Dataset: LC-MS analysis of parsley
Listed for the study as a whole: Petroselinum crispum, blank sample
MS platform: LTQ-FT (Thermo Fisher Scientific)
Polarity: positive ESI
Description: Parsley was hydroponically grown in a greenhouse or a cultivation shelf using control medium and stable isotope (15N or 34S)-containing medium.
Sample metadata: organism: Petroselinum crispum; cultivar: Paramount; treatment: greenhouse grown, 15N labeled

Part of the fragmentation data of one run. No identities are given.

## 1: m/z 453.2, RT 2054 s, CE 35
    273.1, 2
    291.2, 6
    417.2, 12
    435.2, 100
    436.2, 4

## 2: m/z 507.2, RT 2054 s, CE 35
    189.2, 7
    205.0, 5
    207.2, 14
    327.2, 99
    328.2, 100
    345.2, 7
    359.3, 6
    375.9, 7
    489.3, 25
    498.1, 4

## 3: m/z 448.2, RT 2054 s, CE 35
    287.1, 100
    413.2, 2
    414.0, 5
    431.0, 3

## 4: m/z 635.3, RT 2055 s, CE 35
    327.2, 9
    473.2, 100
    599.1, 2
    617.2, 2

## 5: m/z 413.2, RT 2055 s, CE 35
    233.1, 88
    251.1, 80
    295.5, 7
    307.1, 12
    327.2, 9
    340.0, 7
    365.3, 6
    367.1, 10
    369.3, 7
    395.0, 100

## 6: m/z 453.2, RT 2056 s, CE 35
    273.2, 2
    291.2, 6
    417.2, 11
    435.2, 100
    436.3, 4

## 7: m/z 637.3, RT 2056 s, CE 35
    233.1, 73
    251.1, 77
    394.9, 33
    412.4, 18
    413.0, 100
    473.3, 12
    474.3, 23
    475.3, 38
    505.0, 5
    619.3, 19

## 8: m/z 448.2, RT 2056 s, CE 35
    287.0, 100
    317.0, 1
    403.2, 1
    413.2, 4
    414.0, 14
    431.2, 3

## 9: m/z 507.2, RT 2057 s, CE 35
    189.2, 9
    205.0, 14
    207.1, 12
    327.2, 77
    328.2, 100
    345.2, 15
    359.3, 7
    375.5, 8
    489.2, 39
    498.5, 6

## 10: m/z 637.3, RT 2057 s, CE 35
    233.0, 73
    251.2, 62
    394.3, 7
    395.0, 25
    412.9, 100
    473.3, 15
    474.3, 28
    475.4, 28
    618.6, 6
    619.2, 18

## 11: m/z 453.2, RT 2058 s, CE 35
    273.2, 2
    291.2, 6
    417.2, 12
    435.3, 100
    436.3, 4

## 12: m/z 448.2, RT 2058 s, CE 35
    287.1, 100
    317.1, 1
    413.2, 4
    414.0, 10
    431.2, 3
    440.3, 1

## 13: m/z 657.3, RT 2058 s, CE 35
    189.0, 45
    206.4, 15
    207.1, 100
    379.0, 5
    397.0, 19
    415.1, 12
    481.3, 7
    569.4, 4
    579.4, 12
    613.3, 9

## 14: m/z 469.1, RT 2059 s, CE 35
    307.2, 9
    308.2, 2
    369.4, 5
    370.2, 4
    426.4, 3
    433.0, 3
    434.4, 3
    441.3, 2
    451.2, 90
    452.2, 100

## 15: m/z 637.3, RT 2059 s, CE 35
    233.1, 93
    251.0, 69
    327.1, 2
    394.1, 4
    395.0, 30
    412.8, 100
    473.2, 8
    474.2, 24
    475.3, 17
    619.1, 21

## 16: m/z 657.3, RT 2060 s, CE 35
    189.1, 42
    206.2, 6
    207.1, 100
    379.2, 5
    397.0, 18
    415.0, 10
    433.0, 4
    481.3, 5
    579.5, 6
    613.4, 5

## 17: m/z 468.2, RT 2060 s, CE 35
    205.6, 2
    305.3, 30
    306.3, 7
    319.1, 3
    336.5, 2
    360.3, 3
    433.3, 3
    449.2, 12
    450.4, 7
    451.2, 100

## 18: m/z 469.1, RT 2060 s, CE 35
    208.1, 3
    291.5, 2
    307.1, 4
    308.1, 5
    347.0, 2
    370.0, 2
    411.3, 2
    434.1, 3
    451.1, 43
    452.2, 100

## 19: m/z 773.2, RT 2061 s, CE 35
    287.1, 53
    329.2, 2
    431.1, 4
    449.1, 100
    592.8, 2
    610.4, 8
    611.0, 58
    641.3, 2
    698.5, 2
    755.3, 6

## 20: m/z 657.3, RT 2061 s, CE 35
    189.0, 40
    206.0, 5
    207.0, 100
    231.1, 2
    379.1, 7
    397.1, 19
    415.0, 16
    432.9, 3
    481.3, 4
    579.3, 4

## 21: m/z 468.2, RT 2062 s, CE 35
    207.1, 2
    301.2, 3
    305.2, 28
    306.4, 5
    407.2, 3
    432.2, 3
    448.9, 2
    450.3, 7
    451.3, 100
    459.0, 3

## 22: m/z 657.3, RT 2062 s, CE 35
    189.0, 34
    190.0, 22
    207.0, 100
    208.1, 48
    380.0, 4
    397.1, 12
    398.2, 16
    414.9, 9
    415.9, 14
    614.4, 4

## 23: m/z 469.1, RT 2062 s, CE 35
    207.1, 2
    307.3, 3
    308.1, 3
    339.4, 1
    369.2, 4
    410.4, 3
    426.2, 4
    449.7, 3
    451.2, 18
    452.2, 100

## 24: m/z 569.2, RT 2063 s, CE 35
    189.1, 47
    207.0, 100
    275.2, 1
    407.3, 2
    437.3, 1
    550.6, 1
    551.3, 1

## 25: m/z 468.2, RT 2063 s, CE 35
    205.9, 1
    305.2, 18
    306.2, 12
    307.1, 5
    403.5, 2
    422.4, 5
    446.7, 2
    449.2, 4
    450.7, 45
    451.3, 100

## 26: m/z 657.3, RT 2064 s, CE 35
    189.1, 38
    190.1, 25
    207.0, 100
    208.1, 55
    230.8, 4
    397.0, 20
    398.1, 16
    415.1, 14
    416.1, 10
    481.2, 4

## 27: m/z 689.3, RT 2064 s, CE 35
    207.0, 100
    259.2, 26
    294.9, 77
    302.1, 20
    302.9, 40
    333.0, 24
    339.0, 16
    350.4, 20
    482.8, 61
    513.2, 34

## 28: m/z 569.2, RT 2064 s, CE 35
    189.1, 42
    206.1, 2
    207.0, 100
    437.2, 1
    551.4, 3

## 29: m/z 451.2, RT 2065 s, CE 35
    167.0, 27
    289.2, 100
    335.2, 12
    363.2, 12
    391.2, 14
    392.3, 6
    407.3, 14
    415.2, 12
    432.2, 7
    433.1, 13

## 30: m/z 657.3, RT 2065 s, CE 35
    189.1, 38
    190.1, 17
    207.0, 100
    208.1, 52
    380.1, 4
    397.1, 8
    398.1, 16
    415.2, 8
    416.1, 9
    482.3, 6

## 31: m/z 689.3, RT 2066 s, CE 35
    207.0, 100
    258.8, 26
    285.2, 21
    294.4, 16
    295.0, 96
    302.8, 43
    332.9, 22
    482.4, 44
    483.0, 17
    513.3, 68

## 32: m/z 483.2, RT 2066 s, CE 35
    207.1, 8
    289.2, 8
    320.9, 25
    339.0, 7
    396.3, 10
    436.9, 7
    441.8, 9
    447.3, 10
    465.2, 100
    474.3, 7

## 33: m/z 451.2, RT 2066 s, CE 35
    275.2, 10
    288.2, 14
    289.1, 100
    321.2, 14
    335.2, 12
    363.1, 15
    373.3, 11
    391.2, 9
    407.3, 15
    433.2, 35

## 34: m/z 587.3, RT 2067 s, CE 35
    189.0, 44
    207.0, 100
    407.2, 2
    423.5, 2
    424.4, 4
    425.3, 6
    455.2, 1
    543.4, 2
    568.6, 2
    569.3, 13

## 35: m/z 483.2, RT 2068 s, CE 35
    302.9, 17
    320.3, 9
    321.3, 44
    337.2, 21
    339.1, 13
    351.1, 13
    423.8, 11
    465.2, 100
    474.2, 10
    474.9, 11

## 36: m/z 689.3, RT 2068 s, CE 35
    206.6, 28
    207.2, 79
    285.2, 22
    294.4, 22
    295.0, 100
    302.8, 38
    332.7, 20
    350.4, 18
    482.5, 52
    513.2, 94

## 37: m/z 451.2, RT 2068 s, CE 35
    162.9, 12
    167.1, 24
    287.4, 17
    289.1, 100
    331.3, 13
    335.1, 27
    391.2, 27
    407.2, 14
    433.4, 39
    442.2, 16

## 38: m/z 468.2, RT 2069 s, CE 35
    289.2, 3
    306.5, 3
    307.3, 7
    397.3, 3
    415.0, 6
    415.9, 10
    433.9, 3
    449.9, 9
    451.1, 100
    451.9, 6

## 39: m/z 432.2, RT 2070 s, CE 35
    133.1, 1
    147.1, 2
    253.1, 100

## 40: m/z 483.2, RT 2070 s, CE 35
    207.1, 8
    235.2, 5
    289.4, 5
    321.2, 24
    351.1, 7
    363.3, 5
    408.1, 5
    433.2, 7
    447.2, 6
    465.0, 100

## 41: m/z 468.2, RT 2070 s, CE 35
    306.6, 7
    307.2, 13
    397.9, 7
    415.8, 23
    432.5, 4
    433.1, 10
    434.0, 9
    437.0, 6
    450.5, 12
    451.3, 100

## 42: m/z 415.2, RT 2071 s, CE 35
    167.1, 42
    230.7, 12
    253.1, 15
    257.0, 16
    339.1, 13
    369.1, 29
    379.2, 18
    387.0, 22
    396.6, 29
    397.3, 100

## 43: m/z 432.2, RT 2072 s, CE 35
    133.0, 2
    147.1, 2
    253.1, 100

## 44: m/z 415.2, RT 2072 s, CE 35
    149.1, 17
    167.1, 49
    173.1, 12
    275.1, 17
    339.2, 14
    369.2, 14
    379.1, 27
    387.1, 24
    396.7, 23
    397.3, 100

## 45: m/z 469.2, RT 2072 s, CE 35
    293.1, 6
    307.2, 17
    397.6, 6
    398.2, 6
    415.3, 13
    416.0, 16
    432.8, 10
    433.7, 17
    450.4, 22
    451.4, 100

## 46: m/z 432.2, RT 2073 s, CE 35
    133.1, 2
    147.1, 2
    253.0, 100

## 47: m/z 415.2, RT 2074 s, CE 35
    167.1, 36
    229.2, 19
    231.0, 8
    257.1, 11
    293.2, 8
    369.2, 28
    378.8, 15
    379.5, 11
    387.3, 17
    397.2, 100

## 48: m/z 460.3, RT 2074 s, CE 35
    133.0, 2
    147.1, 3
    177.0, 1
    253.1, 100

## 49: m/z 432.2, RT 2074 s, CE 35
    133.1, 1
    147.1, 4
    148.0, 1
    177.1, 1
    253.2, 85
    254.2, 100
    271.1, 2
    397.1, 1
    405.4, 1
    415.2, 4

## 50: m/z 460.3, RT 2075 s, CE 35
    133.1, 2
    147.1, 2
    253.1, 100

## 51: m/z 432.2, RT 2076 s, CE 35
    133.1, 2
    147.1, 2
    253.1, 74
    254.0, 100
    271.1, 1
    415.3, 1

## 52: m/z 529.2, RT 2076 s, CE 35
    190.9, 20
    207.0, 23
    353.1, 23
    409.3, 15
    427.2, 24
    438.5, 12
    445.3, 13
    511.1, 100
    512.8, 12
    520.3, 14

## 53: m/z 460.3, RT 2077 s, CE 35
    133.0, 2
    147.0, 3
    177.1, 1
    209.1, 1
    253.1, 100

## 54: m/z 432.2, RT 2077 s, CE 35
    132.9, 1
    134.1, 1
    147.0, 2
    148.0, 1
    253.1, 73
    254.1, 100

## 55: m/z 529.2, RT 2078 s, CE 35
    173.0, 10
    190.9, 15
    353.2, 13
    366.7, 9
    409.0, 11
    427.1, 15
    445.3, 16
    485.1, 16
    493.2, 19
    511.3, 100

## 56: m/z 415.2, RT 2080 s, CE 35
    167.0, 56
    241.3, 13
    249.0, 12
    257.1, 23
    277.0, 15
    339.1, 15
    351.2, 13
    379.2, 37
    387.2, 38
    397.2, 100

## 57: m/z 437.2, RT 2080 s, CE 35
    275.1, 100
    276.2, 4
    317.2, 1

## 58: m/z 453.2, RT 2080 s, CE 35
    205.8, 17
    272.4, 14
    278.0, 9
    291.2, 31
    292.1, 100
    407.9, 13
    411.3, 10
    412.5, 17
    435.4, 64
    436.2, 36

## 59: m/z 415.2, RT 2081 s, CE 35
    167.1, 53
    212.9, 13
    231.1, 17
    277.1, 12
    357.4, 11
    369.2, 19
    379.4, 21
    387.2, 25
    388.2, 13
    397.1, 100

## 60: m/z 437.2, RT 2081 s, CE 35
    275.1, 100
    276.2, 5
    317.3, 1

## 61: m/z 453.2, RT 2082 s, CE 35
    206.0, 15
    247.6, 11
    291.3, 70
    292.3, 100
    311.2, 11
    339.2, 10
    394.2, 11
    436.2, 59
    436.9, 21
    439.6, 12

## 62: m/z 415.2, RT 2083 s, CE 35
    167.0, 36
    275.1, 23
    337.3, 10
    339.2, 14
    351.3, 16
    361.1, 11
    379.3, 27
    387.2, 45
    388.3, 14
    397.2, 100

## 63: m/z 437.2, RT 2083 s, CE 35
    275.1, 100
    276.2, 4
    317.2, 1

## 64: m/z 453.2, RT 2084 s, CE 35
    285.2, 11
    291.3, 99
    292.2, 100
    305.4, 21
    341.5, 11
    369.4, 13
    393.3, 13
    418.3, 23
    426.9, 12
    436.2, 57

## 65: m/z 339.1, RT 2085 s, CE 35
    145.0, 9
    219.1, 26
    251.0, 9
    261.2, 13
    291.1, 10
    293.2, 8
    295.0, 12
    303.3, 12
    311.2, 24
    321.1, 100

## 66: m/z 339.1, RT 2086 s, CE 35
    163.1, 20
    261.0, 27
    282.9, 13
    291.2, 24
    293.2, 15
    295.1, 28
    303.3, 22
    310.0, 19
    311.2, 28
    321.0, 100

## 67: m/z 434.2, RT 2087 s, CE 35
    133.0, 3
    147.1, 3
    148.1, 2
    253.1, 79
    254.2, 81
    255.2, 100
    381.1, 2
    415.9, 1
    416.8, 2

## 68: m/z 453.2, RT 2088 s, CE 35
    190.1, 4
    207.3, 4
    221.3, 7
    291.2, 100
    319.3, 8
    354.0, 4
    359.1, 12
    407.1, 6
    416.9, 6
    435.2, 19

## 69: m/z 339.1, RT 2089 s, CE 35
    163.0, 23
    205.1, 11
    293.2, 24
    295.3, 23
    297.0, 34
    303.0, 10
    307.1, 30
    311.4, 11
    320.5, 65
    321.2, 100

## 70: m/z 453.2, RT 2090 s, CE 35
    255.2, 7
    271.2, 7
    273.2, 5
    291.1, 100
    305.1, 5
    365.1, 7
    393.2, 12
    411.4, 15
    417.3, 9
    435.2, 72

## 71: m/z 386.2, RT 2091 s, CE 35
    224.1, 42
    237.3, 19
    251.2, 20
    267.1, 13
    295.2, 19
    314.4, 73
    339.9, 27
    340.5, 67
    344.2, 13
    368.6, 100

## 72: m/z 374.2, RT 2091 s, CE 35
    255.3, 22
    301.5, 18
    304.3, 19
    312.4, 34
    314.8, 33
    319.1, 18
    331.9, 23
    347.2, 100
    356.3, 82
    357.4, 47

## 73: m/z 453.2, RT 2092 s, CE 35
    278.2, 6
    291.1, 100
    320.3, 13
    367.4, 13
    399.0, 7
    407.1, 13
    409.2, 8
    411.4, 40
    417.0, 6
    435.1, 55

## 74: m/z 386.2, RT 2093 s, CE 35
    281.1, 12
    314.3, 39
    324.1, 12
    340.2, 100
    345.0, 12
    355.4, 40
    356.4, 16
    359.2, 11
    367.7, 12
    368.6, 61

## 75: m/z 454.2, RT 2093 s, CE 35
    291.2, 64
    292.2, 90
    372.4, 11
    394.3, 14
    410.3, 20
    411.4, 14
    412.3, 38
    418.0, 21
    436.0, 100
    444.6, 11

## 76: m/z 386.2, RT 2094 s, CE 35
    153.1, 12
    180.3, 12
    254.1, 26
    322.3, 11
    326.4, 15
    327.3, 13
    340.5, 100
    358.5, 18
    368.3, 38
    372.4, 12

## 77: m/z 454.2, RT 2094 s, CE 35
    249.0, 100
    292.2, 73
    293.0, 31
    383.0, 57
    401.1, 57
    410.2, 35
    412.2, 23
    418.5, 24
    435.9, 81
    436.6, 53

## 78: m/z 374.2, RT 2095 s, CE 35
    271.9, 17
    288.0, 13
    289.9, 12
    311.6, 16
    312.6, 30
    316.2, 13
    330.1, 15
    356.2, 64
    357.3, 100
    364.6, 29

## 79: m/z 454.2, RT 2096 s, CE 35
    246.2, 33
    248.8, 64
    291.0, 69
    292.2, 100
    366.1, 32
    382.6, 28
    401.1, 24
    410.2, 44
    418.5, 32
    436.3, 44

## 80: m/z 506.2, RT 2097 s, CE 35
    320.8, 20
    327.2, 100
    338.8, 67
    357.3, 90
    372.1, 6
    397.9, 21
    444.5, 7
    446.5, 10
    447.1, 9
    488.2, 12

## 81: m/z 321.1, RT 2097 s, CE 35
    127.0, 5
    144.9, 6
    213.0, 6
    215.2, 5
    259.2, 9
    261.4, 6
    275.2, 8
    277.2, 10
    292.1, 5
    303.0, 100

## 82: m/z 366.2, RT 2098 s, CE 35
    120.2, 60
    128.8, 79
    159.1, 57
    193.0, 94
    262.1, 41
    292.4, 39
    309.2, 61
    312.8, 68
    348.3, 100
    351.5, 43

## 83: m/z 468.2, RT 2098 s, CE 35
    167.2, 7
    306.3, 10
    307.2, 9
    324.2, 11
    379.9, 10
    414.8, 26
    432.2, 6
    432.9, 100
    450.2, 9
    451.0, 7

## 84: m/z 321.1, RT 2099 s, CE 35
    145.0, 4
    162.9, 11
    176.8, 7
    259.1, 6
    261.2, 7
    274.5, 6
    277.1, 10
    285.0, 5
    293.3, 4
    303.2, 100

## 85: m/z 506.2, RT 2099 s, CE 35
    320.9, 39
    327.2, 100
    338.7, 78
    357.3, 60
    374.1, 7
    398.1, 14
    428.8, 9
    488.4, 7
    489.3, 10
    497.3, 6

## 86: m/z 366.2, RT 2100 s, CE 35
    133.1, 31
    135.2, 22
    214.6, 23
    274.5, 17
    278.1, 20
    313.1, 100
    320.1, 20
    331.3, 18
    348.2, 64
    351.5, 26

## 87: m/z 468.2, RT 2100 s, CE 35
    293.2, 5
    306.4, 13
    378.6, 6
    379.9, 6
    414.3, 6
    415.1, 27
    432.3, 28
    433.1, 100
    449.8, 7
    450.6, 28

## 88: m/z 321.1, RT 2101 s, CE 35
    144.9, 7
    162.9, 14
    195.2, 6
    259.1, 7
    261.0, 10
    275.2, 8
    277.2, 6
    285.1, 20
    293.3, 8
    303.2, 100

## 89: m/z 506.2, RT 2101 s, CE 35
    320.0, 12
    320.9, 20
    327.3, 100
    338.9, 39
    357.4, 36
    374.2, 7
    391.2, 6
    398.1, 9
    447.1, 11
    488.3, 32

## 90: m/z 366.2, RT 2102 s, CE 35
    122.9, 15
    133.1, 20
    247.0, 10
    291.7, 13
    294.7, 14
    313.3, 100
    324.1, 18
    330.8, 43
    348.3, 36
    349.0, 18

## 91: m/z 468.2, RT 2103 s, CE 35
    167.0, 5
    324.3, 10
    380.2, 4
    396.9, 6
    402.3, 5
    414.5, 9
    415.2, 30
    432.2, 15
    433.0, 100
    450.6, 12

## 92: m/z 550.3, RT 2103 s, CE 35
    177.1, 2
    283.2, 1
    327.2, 1
    371.2, 100

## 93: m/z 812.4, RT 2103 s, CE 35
    271.1, 15
    320.2, 31
    470.6, 33
    498.7, 38
    518.4, 94
    635.8, 87
    642.3, 19
    680.2, 100
    703.9, 22
    794.3, 91

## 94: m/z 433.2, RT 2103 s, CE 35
    147.0, 2
    253.1, 100
    254.1, 8
    303.1, 1
    326.8, 1
    415.2, 4

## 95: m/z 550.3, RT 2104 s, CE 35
    177.1, 2
    265.2, 1
    283.2, 1
    327.2, 1
    371.2, 100

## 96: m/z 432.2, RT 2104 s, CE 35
    133.1, 2
    253.1, 100

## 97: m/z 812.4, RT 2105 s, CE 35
    300.2, 31
    364.1, 32
    405.8, 26
    430.2, 25
    462.2, 38
    500.3, 100
    570.5, 42
    650.2, 57
    680.1, 57
    776.2, 31

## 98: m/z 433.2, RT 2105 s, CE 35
    133.1, 2
    139.1, 1
    147.1, 2
    253.1, 100
    254.2, 9
    267.0, 2
    271.2, 1
    415.2, 6

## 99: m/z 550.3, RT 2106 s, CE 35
    177.1, 2
    265.0, 1
    283.2, 1
    371.2, 100

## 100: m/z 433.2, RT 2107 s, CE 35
    147.0, 2
    157.1, 1
    184.8, 1
    253.1, 100
    254.2, 9
    267.0, 3
    271.0, 1
    326.9, 2
    415.1, 11
    424.1, 1
